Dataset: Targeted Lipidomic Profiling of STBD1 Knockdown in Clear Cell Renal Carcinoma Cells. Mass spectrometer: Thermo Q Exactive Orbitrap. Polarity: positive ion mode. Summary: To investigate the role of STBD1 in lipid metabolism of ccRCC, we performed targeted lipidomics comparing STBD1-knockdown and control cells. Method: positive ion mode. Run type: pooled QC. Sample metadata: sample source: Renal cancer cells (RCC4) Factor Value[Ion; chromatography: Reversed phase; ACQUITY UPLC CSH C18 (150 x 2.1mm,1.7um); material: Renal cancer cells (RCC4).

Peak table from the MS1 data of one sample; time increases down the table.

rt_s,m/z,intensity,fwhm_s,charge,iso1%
642,852.5873,2.3e5,14,1,41
642,1191.3959,1.6e5,11,1,90
642,1185.0438,1.6e5,8,-,-
642,286.2373,1.3e5,19,-,-
642,894.5699,9.8e4,16,-,-
642,908.5681,8.7e4,12,-,-
642,341.2319,6.3e4,30,-,-
642,540.4473,5.3e4,56,-,-
643,734.6058,7.7e5,28,1,49
643,868.5567,5.5e5,14,1,43
643,822.6629,4.5e5,6,1,55
643,904.6017,3.3e5,17,1,68
643,895.5769,3.3e5,19,1,58
643,946.5740,2.3e5,14,1,57
643,620.5979,8.0e4,8,-,-
645,822.6007,6.7e5,8,-,-
645,823.6054,6.2e5,14,1,45
645,804.5900,3.5e5,8,1,60
645,844.6424,1.7e5,8,-,-
645,394.3526,3.9e4,9,-,-
646,579.6189,3.9e5,6,-,-
646,604.5063,1.4e5,6,-,-
646,665.6553,7.0e4,6,-,-
646,288.9215,4.7e4,9,-,-
646,279.1586,3.8e4,11,-,-
648,615.4963,2.9e5,8,1,35
648,742.5362,1.9e5,8,-,-
648,610.5406,7.7e4,6,-,-
648,631.4700,5.8e4,6,-,-
648,490.4463,3.7e4,24,-,-
650,820.6208,3.7e5,16,1,48
650,579.5345,9.4e4,8,-,-
650,968.7001,6.4e4,11,-,-
650,1516.9207,4.8e4,6,-,-
651,641.5119,3.8e5,8,1,39
651,699.5536,3.6e5,6,1,45
651,782.6038,3.5e5,18,1,42
651,782.6509,2.6e5,6,-,-
651,622.6615,2.5e5,11,1,42
651,764.6408,1.1e5,8,1,55
